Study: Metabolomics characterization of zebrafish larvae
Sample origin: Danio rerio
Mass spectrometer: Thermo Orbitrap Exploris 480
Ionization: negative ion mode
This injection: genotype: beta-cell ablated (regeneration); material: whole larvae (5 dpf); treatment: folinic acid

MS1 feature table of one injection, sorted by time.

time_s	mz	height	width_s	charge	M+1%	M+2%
440	215.033	2.9e5	6	-	-	-
440	509.065	2.9e5	4	-	-	-
440	714.995	2.6e5	4	-	-	-
440	133.046	2.4e5	6	-	-	-
440	254.950	2.0e5	8	-	-	-
440	252.041	1.8e5	3	-	-	-
440	272.018	1.4e5	4	-	-	-
440	179.061	1.3e5	5	-	-	-
440	221.053	1.2e5	4	-	-	-
440	143.035	5.4e5	8	-	-	-
440	120.032	3.8e5	6	-	-	-
440	390.092	3.5e5	3	-	-	-
440	382.140	2.3e5	5	-	-	-
440	130.062	1.7e5	7	-	-	-
440	93.021	1.6e5	17	-	-	-
440	285.058	1.4e5	5	-	-	-
441	96.966	5.8e5	5	-	-	-
441	74.024	3.8e5	5	-	-	-
441	118.041	3.5e5	9	-	-	-
441	142.975	2.7e5	7	-	-	-
441	131.035	2.3e5	7	-	-	-
442	196.933	5.2e5	7	-	-	-
442	282.050	5.0e5	6	-	-	-
442	167.066	4.1e5	7	-	-	-
442	105.038	3.9e5	6	-	-	-
442	211.026	3.3e5	6	-	-	-
442	566.051	3.2e5	5	-	-	-
442	610.145	2.9e5	3	-	-	-
442	694.042	2.6e5	5	-	-	-
442	123.048	2.6e5	8	-	-	-
442	87.009	2.6e5	33	-	-	-
442	184.073	2.5e5	7	-	-	-
442	310.010	2.4e5	5	-	-	-
442	286.129	2.2e5	5	-	-	-
442	149.055	2.1e5	7	-	-	-
442	226.057	1.8e5	5	-	-	-
442	85.030	1.7e5	8	-	-	-
442	227.079	1.7e5	5	-	-	-
442	149.046	1.6e5	9	-	-	-
442	709.125	5.8e5	3	-	-	-
442	807.100	3.8e5	4	-	-	-
442	75.534	3.6e5	3	-	-	-
442	475.144	3.4e5	7	-	-	-
442	197.102	3.1e5	4	-	-	-
442	402.099	2.9e5	4	-	-	-
442	324.117	2.8e5	5	-	-	-
442	298.122	2.7e5	3	-	-	-
442	257.142	2.7e5	11	-	-	-
442	202.073	2.4e5	3	-	-	-
442	289.986	2.1e5	4	-	-	-
442	382.101	2.0e5	5	-	-	-
442	511.165	1.8e5	3	-	-	-
442	226.179	1.7e5	5	-	-	-
443	397.102	3.0e5	6	-	-	-
443	78.958	2.4e5	5	-	-	-
443	429.163	2.4e5	5	-	-	-
443	604.275	2.2e5	3	-	-	-
444	97.959	3.6e5	5	-	-	-
444	196.923	2.6e5	4	-	-	-
444	523.998	2.5e5	7	-	-	-
444	618.713	2.3e5	3	-	-	-
444	400.652	2.3e5	4	-	-	-
444	669.205	5.2e5	3	2	90	-
444	619.214	4.7e5	5	-	-	-
444	555.121	4.7e5	5	-	-	-
444	770.117	4.5e5	4	-	-	-
444	137.041	4.2e5	4	-	-	-
444	258.038	3.4e5	4	-	-	-
444	367.086	3.2e5	3	-	-	-
444	579.027	2.0e5	3	-	-	-
444	294.041	1.9e5	3	-	-	-
444	383.148	1.8e5	4	-	-	-
444	450.676	1.3e5	3	-	-	-
444	643.089	1.0e5	11	-	-	-
445	596.067	5.7e5	5	-	-	-
445	158.925	5.6e5	9	-	-	-
445	231.099	5.5e5	4	-	-	-
445	402.995	5.3e5	4	-	-	-
445	230.007	5.0e5	4	-	-	-
445	351.091	2.6e5	4	-	-	-
445	287.129	2.4e5	3	-	-	-
445	554.619	2.3e5	3	-	-	-
445	247.057	2.0e5	3	-	-	-
445	247.094	1.9e5	3	-	-	-
445	484.111	1.6e5	4	-	-	-
445	572.114	1.4e5	3	-	-	-
445	269.062	1.2e5	3	-	-	-
446	261.073	5.5e5	3	-	-	-
446	266.055	5.0e5	4	-	-	-
446	787.126	4.8e5	3	-	-	-
446	216.928	4.2e5	6	-	-	-
446	283.069	3.8e5	4	-	-	-
446	314.905	3.6e5	5	-	-	-
446	246.073	3.3e5	3	-	-	-
446	377.069	2.4e5	3	-	-	-
446	413.015	2.3e5	5	-	-	-
446	112.052	2.2e5	42	-	-	-
446	294.928	2.0e5	7	-	-	-
446	886.105	1.8e5	3	-	-	-
446	382.115	1.6e5	5	-	-	-
